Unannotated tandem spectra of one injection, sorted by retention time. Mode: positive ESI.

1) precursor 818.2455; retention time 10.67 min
Product m/z  Relative
239.098  18
240.104  15
356.072  14
357.073  15
359.020  13
415.044  17
436.177  22
458.982  24
460.949  20
476.013  22
478.996  23
480.954  15
489.064  20
534.977  100
535.964  32
536.998  19
537.964  14
549.020  23
552.036  16
609.047  30
624.038  21
714.158  13

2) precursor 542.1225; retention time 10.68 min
Product m/z  Relative
211.017  6
227.046  5
283.048  8
284.048  11
285.029  8
299.064  12
300.063  30
301.060  24
302.059  8
303.053  7
328.957  6
328.979  6
345.973  6
346.970  11
347.977  18
348.978  8
362.022  8
417.035  6
418.041  12
526.163  4
527.523  5
542.122  100

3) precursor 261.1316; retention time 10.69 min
Product m/z  Relative
177.104  8
184.096  10
186.098  6
186.185  4
261.130  100

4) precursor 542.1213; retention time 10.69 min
Product m/z  Relative
223.065  13
227.028  7
228.034  8
230.029  8
233.109  9
242.108  7
282.051  10
283.051  34
284.044  14
286.016  9
299.065  12
300.065  26
301.058  37
302.062  11
303.073  8
326.979  9
346.979  24
348.976  8
361.029  8
418.024  11
419.026  8
542.122  100

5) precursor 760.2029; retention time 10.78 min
Product m/z  Relative
209.010  6
223.064  29
225.044  28
226.045  9
266.996  8
268.979  7
281.051  19
282.055  6
285.009  18
286.012  7
297.081  7
299.062  67
300.062  13
301.064  12
355.072  100
356.073  33
357.066  21
359.029  28
360.031  7
371.108  7
373.080  12
429.090  15

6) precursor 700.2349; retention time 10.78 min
Product m/z  Relative
223.063  18
225.046  16
226.043  5
239.094  6
266.997  11
281.053  13
282.051  6
285.010  32
299.063  51
300.062  13
303.024  9
341.018  18
342.025  5
355.070  100
356.071  41
357.067  14
359.028  38
360.033  13
361.029  6
373.082  11
429.087  7
431.087  5

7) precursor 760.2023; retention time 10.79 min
Product m/z  Relative
223.063  30
224.061  7
225.044  26
226.047  8
267.001  6
281.051  20
283.028  6
285.013  21
286.011  7
297.078  6
299.063  67
300.062  14
301.057  14
341.021  9
355.070  100
356.072  55
357.069  23
359.027  17
371.100  13
373.088  8
429.089  16
430.085  7

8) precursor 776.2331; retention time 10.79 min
Product m/z  Relative
239.092  33
285.008  23
299.062  27
300.068  20
301.056  16
303.019  20
325.281  14
341.020  22
354.238  13
355.071  100
356.066  29
357.066  19
359.032  62
360.033  23
362.024  14
373.083  21
402.985  13
415.040  23
429.092  23
475.000  44
553.996  18
563.083  31

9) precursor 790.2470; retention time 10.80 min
Product m/z  Relative
223.065  11
237.078  55
238.077  14
239.092  11
281.051  17
285.012  19
299.061  60
300.066  14
301.059  8
341.017  20
342.018  9
355.069  100
356.073  28
357.070  24
359.027  53
360.026  13
361.030  13
371.101  19
373.080  10
415.039  14
429.085  23
430.087  9

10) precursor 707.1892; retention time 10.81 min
Product m/z  Relative
225.048  19
270.002  17
283.058  23
285.007  36
285.036  19
287.011  31
300.071  20
301.057  23
302.065  27
306.047  17
344.012  28
355.074  19
356.073  38
357.072  100
358.067  54
359.073  52
360.033  21
361.029  38
362.026  33
363.021  37
705.188  100
707.192  61

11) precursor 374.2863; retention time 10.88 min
Product m/z  Relative
185.006  18
247.118  12
279.067  8
286.002  10
315.177  9
372.164  14
374.287  100

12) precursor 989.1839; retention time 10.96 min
Product m/z  Relative
300.057  5
311.299  3
343.017  3
357.069  3
369.183  2
453.181  2
479.969  2
541.118  2
551.020  3
794.505  2
919.652  2
929.224  92
930.224  83
930.342  4
930.482  2
931.228  100
932.229  36
933.219  26
934.006  2
934.225  5
935.243  2
936.235  3

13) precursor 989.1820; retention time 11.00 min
Product m/z  Relative
359.021  11
415.037  18
419.988  10
453.233  12
456.335  11
462.941  16
475.001  20
476.000  13
552.250  12
555.211  11
566.073  15
618.171  16
625.857  14
732.493  10
759.035  16
929.235  100
929.492  13
930.227  84
931.230  99
932.230  69
933.229  29
961.147  15

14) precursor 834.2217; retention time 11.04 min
Product m/z  Relative
187.137  14
224.064  10
226.046  31
283.031  17
299.050  15
330.845  9
341.012  14
342.012  22
355.068  100
356.073  34
357.070  14
358.067  9
359.023  39
371.098  25
373.074  20
441.317  13
446.113  11
476.997  15
521.485  21
707.334  10
779.535  17
829.975  10

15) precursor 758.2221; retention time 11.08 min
Product m/z  Relative
221.085  34
225.043  20
227.022  16
239.095  38
267.006  18
281.052  40
282.050  18
285.010  52
299.061  100
300.065  23
301.056  18
341.019  33
342.027  14
355.072  63
356.070  33
359.027  64
360.031  30
361.027  19
415.038  55
416.034  38
429.089  78
503.110  14

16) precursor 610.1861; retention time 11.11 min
Product m/z  Relative
221.083  9
225.043  8
239.097  24
241.094  7
266.999  10
281.050  12
285.010  29
286.006  7
287.007  8
299.060  11
300.062  15
344.973  7
355.071  100
356.073  21
357.066  11
373.083  7
400.985  14
401.987  6
415.036  13
418.995  8
419.995  6
421.990  5

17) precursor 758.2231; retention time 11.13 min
Product m/z  Relative
221.083  10
225.044  17
239.093  31
281.053  31
282.051  8
299.062  100
300.062  22
301.064  16
341.017  23
344.978  12
355.071  39
356.070  11
359.029  60
360.027  18
361.028  12
415.037  42
416.038  19
429.091  28
430.089  11
475.007  8
503.112  8
504.105  8

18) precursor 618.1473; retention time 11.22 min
Product m/z  Relative
222.083  12
283.048  18
283.082  9
287.012  16
288.025  14
289.008  24
290.014  9
299.063  11
301.064  11
304.056  19
347.977  17
355.070  10
357.067  12
358.070  37
359.079  28
360.062  49
361.080  9
375.098  10
422.994  17
423.988  10
615.144  100
616.145  59

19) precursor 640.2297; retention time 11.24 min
Product m/z  Relative
207.041  6
223.063  11
225.047  5
237.078  100
237.186  7
238.078  32
239.075  7
243.040  6
300.065  7
300.238  5
311.101  7
318.792  7
330.869  4
349.212  7
353.678  5
355.070  6
370.117  5
370.271  5
438.207  4
573.410  5
637.645  5
638.568  4

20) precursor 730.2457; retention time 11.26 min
Product m/z  Relative
207.073  2
223.064  5
225.043  3
226.040  3
237.080  100
237.120  4
238.082  20
239.078  10
240.098  2
241.067  2
255.093  2
267.271  2
299.059  2
311.111  5
335.225  3
371.101  2
632.257  2
698.458  3
726.650  2
727.485  8
727.983  2
728.509  3

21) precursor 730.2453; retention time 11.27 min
Product m/z  Relative
223.065  4
224.068  1
225.040  1
237.079  100
238.081  18
239.077  10
240.079  1
241.079  1
255.090  1
311.098  7
727.474  2
728.480  1

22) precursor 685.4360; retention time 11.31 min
Product m/z  Relative
223.058  8
225.045  14
227.143  14
265.198  12
282.268  10
307.291  10
314.286  10
559.511  7
573.380  5
679.617  6
683.414  15
683.495  8
683.644  13
685.430  100

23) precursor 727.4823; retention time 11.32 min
Product m/z  Relative
220.005  6
223.058  10
227.028  3
237.080  100
237.124  6
238.082  13
241.198  4
257.081  4
311.096  4
355.080  4
356.071  4
383.326  4
573.475  5
615.490  4
659.368  4
661.517  5
684.977  5
685.438  4
686.435  12
686.570  5
706.514  10
727.479  40

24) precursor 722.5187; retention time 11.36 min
Product m/z  Relative
439.201  18
453.216  14
495.265  59
496.277  16
497.265  10
551.328  91
552.333  46
579.359  23
580.356  17
603.540  13
607.394  100
608.397  39
609.393  16
663.466  27
664.463  14
665.471  9
685.436  77
705.500  27
706.500  28
706.545  9
707.522  13
720.542  9

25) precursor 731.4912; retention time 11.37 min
Product m/z  Relative
205.080  11
221.079  11
223.070  9
237.078  100
238.080  49
239.084  12
240.093  10
241.080  8
281.041  11
283.267  8
327.081  12
353.247  7
554.004  11
556.027  12
670.387  13
686.442  19
687.430  10
704.459  11
727.479  30
727.976  10
728.477  37
729.489  33

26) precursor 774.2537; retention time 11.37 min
Product m/z  Relative
223.062  10
225.042  12
239.092  7
281.050  18
285.008  17
299.062  46
300.065  9
301.063  11
303.023  11
341.019  16
355.070  100
356.070  32
357.078  12
358.066  11
359.029  38
360.030  11
361.027  9
371.100  18
372.106  9
373.081  16
429.088  19
430.089  7

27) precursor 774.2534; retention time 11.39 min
Product m/z  Relative
223.064  14
225.042  7
266.997  7
281.049  10
282.053  5
285.011  19
297.082  6
299.063  52
300.064  11
303.020  5
341.017  15
355.070  100
356.071  37
357.070  21
359.028  38
360.030  13
361.026  6
371.100  18
372.099  5
373.085  10
429.089  18
430.090  9

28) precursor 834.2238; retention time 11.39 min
Product m/z  Relative
223.063  16
225.046  15
239.097  6
281.049  15
285.007  21
286.012  5
297.091  5
299.060  41
300.064  6
301.058  11
341.016  12
342.026  5
355.070  100
356.072  38
357.068  18
359.029  33
361.033  5
371.106  10
373.094  10
429.088  13
779.210  8
780.213  7

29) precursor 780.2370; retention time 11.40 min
Product m/z  Relative
223.065  23
224.066  17
285.010  27
286.013  22
299.061  38
300.059  37
301.061  52
355.072  98
356.069  88
357.067  100
358.065  74
359.031  21
360.031  36
361.028  56
362.024  26
371.103  12
373.098  20
374.086  16
429.087  16
430.087  20
431.083  14
607.385  16

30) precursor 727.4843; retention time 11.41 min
Product m/z  Relative
234.013  17
237.076  14
378.017  14
495.279  8
553.329  5
580.389  9
581.402  12
589.509  15
608.391  14
623.990  11
665.401  8
685.436  58
686.457  15
686.597  5
687.460  7
688.457  5
692.610  5
707.494  6
723.469  7
725.478  5
727.488  100

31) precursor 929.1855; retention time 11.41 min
Product m/z  Relative
192.151  10
225.058  8
239.095  8
301.055  7
355.080  9
356.070  7
357.075  11
358.055  7
371.107  7
375.209  10
402.988  10
429.085  17
431.080  8
445.124  9
566.066  7
679.563  7
869.231  100
870.226  58
871.231  84
872.219  43
873.210  29
875.221  8

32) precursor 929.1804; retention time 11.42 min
Product m/z  Relative
283.042  6
285.018  6
286.009  8
301.065  6
355.070  7
355.091  8
371.098  17
429.086  13
430.093  9
431.125  7
446.126  5
452.429  5
599.071  5
604.516  8
616.508  5
761.532  5
869.227  78
870.229  100
871.220  77
872.225  24
873.221  15
874.211  9

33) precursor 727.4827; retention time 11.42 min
Product m/z  Relative
237.079  9
247.155  12
268.214  10
297.053  6
385.107  6
455.214  8
553.320  5
565.498  7
582.357  10
597.059  4
607.399  3
638.584  10
685.436  37
686.446  28
708.497  8
710.573  6
724.574  7
725.146  4
727.483  100

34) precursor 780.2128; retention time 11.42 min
Product m/z  Relative
208.030  13
282.051  21
285.018  14
286.010  22
287.007  26
299.061  47
301.054  22
302.062  12
343.025  13
355.069  78
356.069  41
357.070  100
358.069  28
359.034  15
359.060  17
361.026  20
362.020  15
371.103  18
372.103  16
430.092  16
431.082  28
432.084  23

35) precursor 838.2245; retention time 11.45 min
Product m/z  Relative
221.086  30
223.066  28
225.043  25
239.096  33
282.053  26
285.012  40
299.060  65
300.068  24
301.057  45
341.021  23
355.073  97
356.074  61
357.069  100
358.070  38
359.050  39
360.059  20
361.023  63
362.025  22
415.041  20
430.086  30
431.089  27
432.080  26

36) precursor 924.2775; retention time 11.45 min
Product m/z  Relative
223.063  9
265.253  10
285.008  24
299.051  14
301.071  10
305.013  9
355.067  16
356.069  14
357.065  11
358.057  8
359.032  10
372.117  9
429.097  9
431.091  10
447.097  9
503.104  8
816.573  12
863.078  9
869.228  13
870.233  20
922.011  100
922.633  8

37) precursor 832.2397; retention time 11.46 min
Product m/z  Relative
221.084  12
225.042  16
239.095  36
240.096  13
268.978  7
281.052  13
285.008  8
299.062  65
300.058  15
301.055  7
341.013  9
355.069  100
356.071  35
357.070  19
359.027  23
361.028  7
400.983  11
415.035  19
416.040  13
429.087  11
489.053  8
491.053  7

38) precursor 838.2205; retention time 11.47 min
Product m/z  Relative
222.081  29
223.058  30
226.045  33
227.040  30
239.093  73
240.093  36
241.091  33
285.004  28
299.054  29
300.062  41
301.057  30
302.067  38
355.067  67
356.065  76
357.070  100
358.063  30
359.028  64
359.064  50
360.043  31
361.032  32
400.987  28
430.085  28

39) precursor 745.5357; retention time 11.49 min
Product m/z  Relative
367.360  12
467.301  10
559.375  6
563.281  4
577.090  8
597.554  7
616.500  15
616.590  9
618.228  5
664.969  6
686.433  24
689.551  7
709.414  6
723.724  6
728.150  7
745.540  100

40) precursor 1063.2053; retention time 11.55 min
Product m/z  Relative
228.973  2
355.072  4
362.018  2
435.078  3
509.111  3
541.119  2
582.112  2
615.163  2
689.066  2
914.969  3
984.041  2
998.793  2
1003.243  82
1004.131  3
1004.248  100
1005.241  78
1006.241  48
1007.245  24
1008.241  3
1009.262  3
1010.244  2
1012.557  3

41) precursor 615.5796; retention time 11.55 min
Product m/z  Relative
227.041  10
228.037  9
239.105  11
240.095  7
269.971  10
281.048  11
285.008  13
286.998  8
288.018  9
299.064  7
300.063  16
302.077  12
355.082  14
357.065  20
358.077  14
375.068  8
398.387  9
413.029  7
421.992  8
493.136  8
559.543  13
615.582  100

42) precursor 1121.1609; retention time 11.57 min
Product m/z  Relative
728.813  7
1003.254  100
1004.247  69
1005.235  66
1005.471  6
1006.256  51
1007.224  22
1007.688  7
1008.262  16
1009.255  5
1028.263  15

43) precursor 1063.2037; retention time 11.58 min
Product m/z  Relative
339.031  8
356.067  9
372.106  6
402.004  9
542.115  8
744.957  8
891.095  6
949.114  5
989.172  5
1003.239  100
1003.416  9
1004.161  5
1004.241  75
1005.132  6
1005.244  47
1006.254  51
1007.231  29
1008.298  11
1011.452  5
1020.247  5
1032.220  8
1050.061  6

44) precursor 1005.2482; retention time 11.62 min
Product m/z  Relative
281.047  18
283.050  16
299.062  32
302.048  21
343.014  26
355.075  61
356.070  47
357.071  100
358.064  15
359.059  20
371.107  28
372.101  16
373.072  20
373.103  25
374.079  16
429.084  26
430.085  18
431.089  38
432.088  27
504.110  18
1003.250  46
1005.248  20

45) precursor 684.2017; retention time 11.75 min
Product m/z  Relative
221.082  22
225.046  22
239.096  36
240.095  11
266.998  9
281.050  11
285.007  21
286.009  10
299.061  25
341.015  44
342.028  13
355.069  45
356.074  14
359.029  100
360.030  26
361.023  21
373.084  10
400.985  9
401.984  7
418.989  15
429.091  29
430.089  13

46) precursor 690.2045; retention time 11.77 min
Product m/z  Relative
225.045  24
227.042  23
239.093  27
240.100  22
286.006  22
287.007  22
299.062  37
300.062  35
341.018  24
343.015  48
344.015  19
356.068  34
357.067  60
359.027  62
359.063  31
360.027  100
361.027  96
362.029  90
430.088  28
431.085  32
432.090  37
433.090  22

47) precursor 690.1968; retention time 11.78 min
Product m/z  Relative
225.042  22
239.097  26
241.095  19
285.006  20
287.007  20
299.061  19
300.062  21
301.061  21
341.018  23
342.015  24
343.014  36
355.070  21
356.067  33
357.067  51
358.069  29
359.028  48
360.030  54
361.025  100
362.026  70
363.029  24
431.088  38
432.088  22

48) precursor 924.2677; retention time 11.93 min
Product m/z  Relative
213.030  13
214.039  7
223.058  12
303.013  7
303.236  10
341.018  7
355.065  32
356.066  10
359.044  6
429.084  10
505.310  7
601.547  10
606.466  7
697.066  8
726.490  13
739.570  5
764.966  8
815.049  11
921.614  8
921.661  7
921.939  8
922.005  100

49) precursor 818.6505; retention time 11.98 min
Product m/z  Relative
255.155  5
274.208  6
323.289  8
348.928  7
352.134  7
360.764  5
436.274  7
446.246  10
457.694  6
552.423  10
594.392  5
605.377  7
622.415  6
662.540  5
672.475  5
685.430  5
693.709  5
706.531  21
795.593  5
800.716  4
804.489  5
818.647  100

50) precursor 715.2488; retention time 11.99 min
Product m/z  Relative
221.086  5
223.069  14
237.081  100
238.079  37
239.079  11
285.063  5
288.983  6
297.069  4
299.068  5
312.113  8
332.945  8
368.244  4
371.983  7
397.359  4
427.297  6
437.203  4
486.459  4
523.474  4
531.267  4
674.355  5
712.654  3
713.483  4

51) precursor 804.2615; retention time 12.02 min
Product m/z  Relative
207.068  1
223.065  2
224.065  1
237.079  100
238.080  19
239.076  12
281.052  2
285.011  1
299.070  2
303.033  1
311.100  15
312.104  2
313.097  2
319.229  1
359.023  2
360.027  1
362.028  1
415.046  1
686.436  1
690.534  1
757.228  1
801.648  2

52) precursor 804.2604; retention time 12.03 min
Product m/z  Relative
163.065  1
207.066  1
223.063  2
224.066  1
225.045  3
237.078  100
238.078  31
239.078  10
240.075  1
240.103  1
299.057  1
311.100  12
312.096  3
419.292  1
459.130  1
801.612  1

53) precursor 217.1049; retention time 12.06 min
Product m/z  Relative
177.110  19
214.148  11
215.115  11
217.106  100

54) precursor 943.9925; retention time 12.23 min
Product m/z  Relative
241.091  18
394.307  21
477.124  12
537.475  13
540.476  22
551.668  21
593.206  12
608.668  13
639.669  14
647.043  25
681.943  12
684.638  12
685.124  12
771.382  18
776.955  14
784.540  13
838.575  19
903.005  17
925.395  12
931.173  16
942.484  12
943.993  100

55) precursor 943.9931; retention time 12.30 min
Product m/z  Relative
209.977  7
231.891  5
244.920  5
245.925  5
274.946  8
298.936  5
354.815  4
439.991  5
474.786  5
533.048  6
547.223  5
584.334  5
708.315  5
716.547  7
734.666  5
760.677  5
776.561  4
791.655  8
906.444  7
912.895  11
937.875  5
943.993  100

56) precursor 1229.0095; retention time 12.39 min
Product m/z  Relative
234.948  11
245.837  8
266.907  9
297.910  7
300.896  8
306.896  12
307.935  9
315.872  9
461.175  11
672.773  8
697.039  8
922.014  14
922.992  14
963.898  8
986.461  8
1031.918  8
1051.328  14
1053.030  9
1089.926  16
1157.665  8
1169.728  11
1229.016  100

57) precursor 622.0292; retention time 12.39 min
Product m/z  Relative
230.889  11
232.928  19
266.917  14
269.938  14
307.821  11
311.010  11
314.831  10
320.782  14
328.278  10
331.954  10
342.784  11
421.249  15
457.797  12
467.691  16
477.991  19
483.755  11
484.782  14
540.008  40
578.145  14
579.113  12
596.167  15
622.027  100

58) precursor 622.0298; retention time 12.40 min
Product m/z  Relative
267.947  15
273.840  13
318.797  11
364.198  11
375.966  9
439.851  10
441.821  16
442.733  11
450.686  13
452.847  13
455.994  11
475.691  18
517.124  13
519.624  10
521.195  12
540.018  30
546.585  12
558.024  10
561.148  14
579.623  13
599.142  11
622.031  100

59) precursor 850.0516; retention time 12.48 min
Product m/z  Relative
313.128  14
357.113  10
464.841  8
472.813  12
489.461  13
501.978  12
518.455  12
536.310  10
537.447  10
556.276  12
612.758  10
640.725  15
666.859  15
667.136  10
674.599  12
675.998  9
724.602  6
743.848  14
755.899  11
807.994  100
809.007  13
809.054  8

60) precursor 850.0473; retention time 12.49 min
Product m/z  Relative
274.253  11
274.946  17
341.118  15
354.049  17
405.370  17
407.948  12
452.727  12
452.993  12
563.956  15
565.708  13
580.654  13
594.639  15
604.452  14
608.771  19
622.133  17
646.105  12
650.328  18
685.153  18
714.713  12
750.912  16
808.003  100
809.003  27

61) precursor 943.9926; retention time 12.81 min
Product m/z  Relative
185.040  5
411.019  8
484.839  7
567.865  7
571.049  7
608.008  12
634.655  11
675.162  9
684.910  7
699.177  10
708.797  7
717.025  5
725.887  5
739.721  8
790.617  6
809.992  9
810.878  8
830.856  5
849.905  8
869.550  6
886.555  9
943.991  100

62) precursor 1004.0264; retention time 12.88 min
Product m/z  Relative
262.103  11
393.139  14
426.970  11
588.634  13
609.411  13
635.027  12
638.858  13
646.739  11
702.748  11
712.818  11
729.853  15
738.720  11
769.534  12
774.651  11
796.157  17
851.782  17
874.777  14
922.062  10
943.997  100
945.013  31
945.091  15
954.791  10

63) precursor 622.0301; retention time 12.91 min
Product m/z  Relative
340.988  6
361.376  5
363.367  4
372.857  5
380.959  10
384.906  11
400.902  8
412.971  6
445.859  8
448.953  9
455.974  7
457.981  8
467.805  5
470.884  10
472.834  13
477.988  5
483.701  6
488.857  7
535.148  7
539.999  16
558.017  26
622.027  100

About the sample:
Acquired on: maXis
Sample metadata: run type: blank; method: C18 reversed phase, ESI, maXis Q-TOF
Study: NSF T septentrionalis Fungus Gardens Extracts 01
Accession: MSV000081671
